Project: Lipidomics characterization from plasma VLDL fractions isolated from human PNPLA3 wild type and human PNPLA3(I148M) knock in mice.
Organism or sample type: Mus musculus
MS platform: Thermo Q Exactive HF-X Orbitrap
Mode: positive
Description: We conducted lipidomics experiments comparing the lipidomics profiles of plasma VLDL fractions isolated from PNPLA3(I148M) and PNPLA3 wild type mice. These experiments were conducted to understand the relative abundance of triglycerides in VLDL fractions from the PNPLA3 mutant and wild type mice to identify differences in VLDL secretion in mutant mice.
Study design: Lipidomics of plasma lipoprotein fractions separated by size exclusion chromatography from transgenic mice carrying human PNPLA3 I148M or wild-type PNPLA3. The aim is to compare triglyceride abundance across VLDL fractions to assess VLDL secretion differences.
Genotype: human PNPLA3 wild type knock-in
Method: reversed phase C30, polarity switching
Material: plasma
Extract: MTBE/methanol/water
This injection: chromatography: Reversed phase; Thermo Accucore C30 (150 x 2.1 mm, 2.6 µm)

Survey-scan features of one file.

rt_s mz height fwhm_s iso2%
778 356.9093 1.3e5 21 -
778 246.1206 1.0e5 10 -
779 736.5069 4.0e5 19 -
779 344.0470 1.0e5 19 -
780 766.5390 1.4e5 7 -
780 542.4270 1.3e5 14 -
780 734.5108 1.1e5 15 -
781 443.3344 2.3e5 262 -
781 294.9389 1.4e5 6 -
782 494.4763 1.0e5 5 -
782 378.3212 9.4e4 6 -
783 288.9218 2.2e5 331 -
783 750.5243 1.6e5 15 -
783 535.5021 1.4e5 6 -
783 356.2853 1.4e5 6 -
783 213.1710 1.4e5 212 -
783 280.1760 1.2e5 47 -
783 339.2139 1.2e5 17 -
783 218.1079 1.1e5 9 -
783 296.2072 9.4e4 11 -
784 257.1360 1.5e5 45 -
784 392.2878 1.2e5 7 -
784 220.9345 1.1e5 10 -
785 364.3053 1.5e5 6 -
785 293.1722 1.4e5 19 -
785 330.0312 1.3e5 46 -
785 207.0854 1.2e5 8 -
785 222.1349 1.1e5 13 -
786 235.1301 2.0e5 351 -
786 267.2179 2.0e5 158 -
786 638.6087 1.6e5 4 -
786 256.1907 1.1e5 42 -
787 466.4049 2.6e5 44 -
787 203.1390 1.9e5 57 -
787 232.1545 1.6e5 92 -
787 265.0035 1.6e5 50 -
787 345.1883 1.4e5 32 -
787 313.1618 1.3e5 7 -
787 244.1405 1.7e5 112 -
787 225.1646 1.3e5 3 -
